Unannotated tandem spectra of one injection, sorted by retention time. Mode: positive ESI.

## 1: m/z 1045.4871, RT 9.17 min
peak_mz: 319.972 337.979 339.994 365.978 382.005 383.968 384.969 385.971 696.298 697.363 711.344 712.378 713.458 714.365 715.315 718.317 826.414 1026.594 1027.533
INTENSITY: 0.047 0.042 0.064 0.101 0.045 0.576 0.071 0.046 0.108 0.055 0.040 0.083 0.203 0.370 1.000 0.045 0.044 0.067 0.046

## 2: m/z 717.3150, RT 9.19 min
peak_mz: 313.049 318.924 320.975 339.978 340.940 366.960 383.958 384.958 385.934 386.936 388.027 404.905 406.055 653.352 654.396 683.292 684.237 685.356 696.351 697.300 698.319 699.321
INTENSITY: 0.137 0.107 0.199 0.113 0.160 0.196 1.000 0.574 0.245 0.726 0.216 0.170 0.115 0.110 0.111 0.294 0.170 0.205 0.217 0.569 0.235 0.150

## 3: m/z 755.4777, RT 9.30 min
peak_mz: 321.961 339.972 365.950 383.944 385.964 652.320 670.321 696.249 712.209 713.003 713.370 713.670 714.157
INTENSITY: 0.074 0.109 0.107 0.639 0.220 0.143 0.048 0.122 0.134 0.083 0.177 0.205 1.000

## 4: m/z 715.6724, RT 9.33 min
peak_mz: 293.944 320.066 320.976 322.001 337.966 339.979 365.939 366.941 367.989 381.992 383.942 384.931 385.911 386.889 652.366 653.244 654.210 681.362 695.274 696.185 697.240 698.363
INTENSITY: 0.114 0.094 0.106 0.161 0.123 0.142 0.193 0.102 0.092 0.089 1.000 0.220 0.353 0.099 0.109 0.143 0.153 0.092 0.179 0.190 0.392 0.129

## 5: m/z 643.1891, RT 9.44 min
peak_mz: 287.932 305.960 310.923 318.047 347.104 483.046 494.134 598.324 599.232 600.368 607.314 616.241 624.293 625.251 626.214 627.303
INTENSITY: 0.107 0.081 0.271 0.048 0.062 0.043 0.047 0.044 0.274 0.064 0.068 0.046 0.078 1.000 0.408 0.040

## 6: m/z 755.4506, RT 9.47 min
peak_mz: 308.913 321.966 330.951 339.903 365.917 367.958 375.013 383.904 384.936 385.973 419.088 629.147 670.220 696.126 711.954 712.245 712.560 713.110 713.389 714.115 714.281 736.402
INTENSITY: 0.047 0.047 0.056 0.091 0.118 0.057 0.051 1.000 0.048 0.243 0.058 0.048 0.093 0.048 0.092 0.084 0.052 0.144 0.140 0.942 0.152 0.124

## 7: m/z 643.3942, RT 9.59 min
peak_mz: 287.938 305.961 310.873 311.943 356.076 482.116 494.084 556.215 598.281 599.326 600.232 624.150 625.249 626.224 627.268
INTENSITY: 0.174 0.122 0.138 0.046 0.044 0.076 0.051 0.053 0.051 0.213 0.048 0.072 1.000 0.302 0.044

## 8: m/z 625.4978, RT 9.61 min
peak_mz: 173.084 224.991 253.022 267.046 276.995 295.008 312.999 384.054 420.147 422.990 435.135 452.991 454.213 515.179 524.742 535.132 540.917 543.055 578.022 590.387 607.273 607.479
INTENSITY: 0.270 0.306 0.370 0.226 1.000 0.526 0.366 0.320 0.258 0.230 0.334 0.229 0.222 0.240 0.279 0.704 0.213 0.252 0.208 0.585 0.327 0.356

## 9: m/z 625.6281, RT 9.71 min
peak_mz: 206.115 251.991 266.928 295.127 313.928 346.865 348.990 394.006 498.241 501.116 535.068 543.272 544.993 552.963 554.304 561.366 584.178 585.097 597.401 607.387 608.241 609.175
INTENSITY: 0.515 0.380 0.342 1.000 0.357 0.397 0.393 0.350 0.399 0.404 0.420 0.424 0.388 0.392 0.505 0.413 0.441 0.545 0.414 0.666 0.642 0.513

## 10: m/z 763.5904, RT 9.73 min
peak_mz: 290.991 317.835 372.939 421.022 430.073 430.941 431.943 464.988 491.105 519.005 636.090 651.283 652.227 654.554 682.227 699.062 713.305 719.203 720.206 720.349 735.227 743.400
INTENSITY: 0.127 0.074 0.135 0.087 0.089 0.194 0.093 0.063 0.076 0.064 0.093 1.000 0.340 0.063 0.112 0.135 0.063 0.094 0.090 0.069 0.129 0.211

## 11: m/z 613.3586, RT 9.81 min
peak_mz: 209.022 229.940 259.012 264.897 275.871 276.031 277.030 328.053 337.954 355.897 466.959 484.040 496.143 497.042 524.036 524.240 541.955 542.250 568.069 593.332 594.328 595.131
INTENSITY: 0.303 0.456 1.000 0.494 0.843 0.455 0.490 0.473 0.637 0.851 0.286 0.309 0.709 0.796 0.432 0.771 0.349 0.823 0.290 0.328 0.318 0.343

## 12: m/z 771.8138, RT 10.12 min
peak_mz: 271.047 287.058 331.056 374.987 391.031 419.062 479.089 507.147 523.130 551.196 645.277 646.317 685.329 686.293 687.324 699.345 751.386
INTENSITY: 0.055 0.043 0.085 0.052 0.051 0.096 0.073 0.291 0.119 0.041 0.158 0.046 1.000 0.359 0.069 0.051 0.089

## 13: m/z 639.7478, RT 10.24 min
peak_mz: 198.994 214.950 227.094 242.988 270.994 287.018 287.967 314.982 330.978 347.002 359.057 374.986 376.008 390.972 418.993 513.100 514.120 553.155 554.154 555.109 620.367
INTENSITY: 0.053 0.060 0.073 0.117 0.161 0.265 0.059 0.077 0.116 0.093 0.046 0.372 0.058 0.184 0.106 0.571 0.087 1.000 0.272 0.059 0.072

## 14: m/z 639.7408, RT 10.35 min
peak_mz: 215.006 242.919 271.068 273.026 286.967 308.032 315.049 331.038 346.831 374.999 376.017 390.998 419.027 420.030 513.070 514.095 553.151 554.166 597.378 619.192 620.219 621.241
INTENSITY: 0.075 0.084 0.134 0.055 0.345 0.061 0.077 0.080 0.051 0.432 0.081 0.193 0.270 0.056 0.878 0.173 1.000 0.307 0.053 0.082 0.068 0.070

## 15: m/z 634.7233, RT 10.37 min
peak_mz: 291.057 335.038 491.102 573.172 617.296 618.277
INTENSITY: 0.105 0.089 0.087 0.063 1.000 0.237

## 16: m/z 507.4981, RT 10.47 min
peak_mz: 170.996 180.808 209.084 226.936 232.865 242.951 268.181 269.166 286.942 343.989 381.019 382.043 421.016 422.003 422.926 423.924 425.935 437.963 463.053 486.053 486.866 491.745
INTENSITY: 0.144 0.100 0.093 0.135 0.114 0.185 0.555 0.207 0.260 0.105 1.000 0.361 0.267 0.103 0.203 0.133 0.175 0.138 0.102 0.110 0.096 0.106

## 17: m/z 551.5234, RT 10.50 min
peak_mz: 185.928 199.004 214.837 240.022 286.932 303.038 303.897 324.897 335.051 343.028 377.147 388.435 420.990 425.005 426.041 439.288 465.064 466.399 472.522 472.746 531.250 533.074
INTENSITY: 0.170 0.174 0.101 0.106 0.639 0.257 0.101 0.111 0.199 0.186 0.098 0.101 0.174 1.000 0.316 0.248 0.495 0.153 0.094 0.113 0.175 0.113

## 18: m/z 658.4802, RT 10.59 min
peak_mz: 566.318 567.347 584.299 585.262 638.376 640.303 641.286
INTENSITY: 0.057 0.048 0.718 0.173 0.095 1.000 0.365

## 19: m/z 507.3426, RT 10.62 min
peak_mz: 226.854 226.978 242.955 268.205 269.101 341.005 341.934 344.004 344.245 380.974 381.966 421.022 422.919 423.146 423.965 425.947 457.898 459.711 462.343 478.009 487.228 488.535
INTENSITY: 0.308 0.106 0.116 1.000 0.228 0.167 0.368 0.289 0.142 0.221 0.368 0.105 0.113 0.165 0.327 0.279 0.179 0.099 0.136 0.151 0.250 0.110

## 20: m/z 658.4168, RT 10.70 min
peak_mz: 210.929 268.029 270.834 278.147 313.053 313.974 341.021 460.061 485.116 489.897 515.774 577.345 584.282 585.277 612.281 625.291 638.187 638.412 639.238 639.877 640.313 641.344
INTENSITY: 0.234 0.411 0.151 0.160 0.438 0.202 0.154 0.160 0.148 0.163 0.189 0.169 0.363 0.177 0.344 0.200 0.297 0.339 0.152 0.223 0.314 1.000

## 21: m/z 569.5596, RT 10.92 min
peak_mz: 256.927 263.067 314.210 322.991 338.147 370.898 390.914 406.834 418.997 419.992 435.009 485.151 508.303 524.803 531.097 546.433 549.024 549.550 550.071 552.616 553.103 553.289
INTENSITY: 0.131 0.255 0.115 0.114 0.125 0.119 0.209 0.100 0.620 0.524 1.000 0.091 0.188 0.134 0.121 0.119 0.127 0.160 0.266 0.137 0.213 0.306

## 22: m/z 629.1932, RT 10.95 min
peak_mz: 227.006 278.186 291.970 342.710 348.053 374.019 404.834 434.886 516.865 538.220 546.742 547.044 547.774 548.113 549.146 553.554 609.123 611.124 611.353 611.697 611.901 612.454
INTENSITY: 0.373 0.386 0.503 0.279 0.595 0.477 0.277 0.281 0.248 0.332 0.284 0.804 0.406 0.459 0.669 0.393 0.809 0.450 1.000 0.254 0.390 0.443

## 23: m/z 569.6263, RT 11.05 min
peak_mz: 176.913 270.967 282.946 369.804 371.037 408.241 420.938 434.955 484.928 486.140 486.743 488.179 498.962 509.117 533.022 535.210 547.900 550.269 550.621 552.581 552.965 553.285
INTENSITY: 0.119 0.160 0.064 0.063 1.000 0.058 0.057 0.162 0.067 0.056 0.057 0.055 0.076 0.064 0.071 0.056 0.052 0.102 0.074 0.080 0.075 0.552

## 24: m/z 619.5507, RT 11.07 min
peak_mz: 182.897 208.891 286.272 306.897 312.988 319.100 436.967 438.018 446.053 489.159 494.991 506.267 534.963 535.984 536.777 579.778 582.725 599.333 599.964 601.221 601.443 602.124
INTENSITY: 0.351 0.446 0.427 0.374 0.458 0.613 1.000 0.389 0.461 0.703 0.470 0.410 0.757 0.360 0.523 0.459 0.469 0.858 0.462 0.789 0.801 0.454

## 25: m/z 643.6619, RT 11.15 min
peak_mz: 229.053 253.060 391.960 458.989 525.169 532.147 541.162 551.218 555.184 562.215 584.343 597.307 599.282 607.253 608.512 620.336 620.835 623.420 624.876 625.338 626.342 627.086
INTENSITY: 0.141 0.129 0.116 0.248 0.136 0.213 0.149 0.120 0.118 0.153 0.101 0.142 0.160 0.107 0.103 0.135 0.268 0.220 0.131 1.000 0.397 0.130

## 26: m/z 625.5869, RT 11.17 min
peak_mz: 224.867 227.106 236.869 239.005 270.970 277.090 278.009 313.038 325.022 332.052 541.974 542.955 546.991 554.209 565.835 571.340 584.334 589.206 605.338 606.333 608.314 623.245
INTENSITY: 0.385 0.464 0.380 0.523 0.401 0.677 0.554 0.791 0.392 0.454 1.000 0.626 0.445 0.389 0.494 0.743 0.434 0.380 0.452 0.554 0.656 0.614

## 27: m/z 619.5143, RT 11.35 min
peak_mz: 277.959 288.928 313.272 321.065 330.990 397.084 499.256 499.539 500.242 515.207 536.921 537.980 539.271 540.271 542.084 550.184 550.909 552.172 559.118 599.226 602.397 617.256
INTENSITY: 0.101 0.089 0.093 0.111 0.085 0.142 1.000 0.138 0.161 0.103 0.283 0.109 0.210 0.110 0.099 0.100 0.083 0.084 0.089 0.125 0.093 0.152

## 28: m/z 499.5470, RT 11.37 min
peak_mz: 230.868 243.022 334.975 335.962 336.959 369.806 415.854 416.110 416.508 416.991 418.000 419.944 434.492 439.178 442.895 459.308 462.025 469.022 470.929 473.245 475.340 481.109
INTENSITY: 0.070 0.054 1.000 0.146 0.061 0.065 0.047 0.089 0.175 0.885 0.058 0.069 0.063 0.092 0.118 0.055 0.048 0.092 0.074 0.131 0.056 0.108

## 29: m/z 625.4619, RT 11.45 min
peak_mz: 212.942 217.016 226.986 240.979 259.033 267.050 277.066 278.126 293.066 294.993 296.050 297.148 313.118 327.897 377.126 439.116 531.056 540.898 541.794 590.385 607.382 608.401
INTENSITY: 0.073 0.087 0.077 0.178 0.421 0.130 1.000 0.075 0.116 0.395 0.152 0.080 0.250 0.082 0.077 0.085 0.093 0.097 0.097 0.128 0.637 0.281

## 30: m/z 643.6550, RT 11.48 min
peak_mz: 225.087 226.085 227.080 242.938 253.031 265.005 313.043 315.020 337.024 367.013 397.110 533.285 551.215 561.301 563.349 571.265 579.331 589.217 607.319 608.346 625.338 626.266
INTENSITY: 0.092 0.057 0.065 0.080 0.094 0.065 0.137 0.099 0.059 0.068 0.069 0.075 0.056 0.063 0.064 0.091 0.083 0.154 0.452 0.105 1.000 0.390

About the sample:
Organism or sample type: Fungi
MS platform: amaZon X
Preparation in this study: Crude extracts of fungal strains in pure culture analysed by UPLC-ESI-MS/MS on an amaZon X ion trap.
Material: crude extract of pure fungal culture
Method: UPLC-ESI-MS/MS, amaZon X
Setting: root endosphere isolate
Data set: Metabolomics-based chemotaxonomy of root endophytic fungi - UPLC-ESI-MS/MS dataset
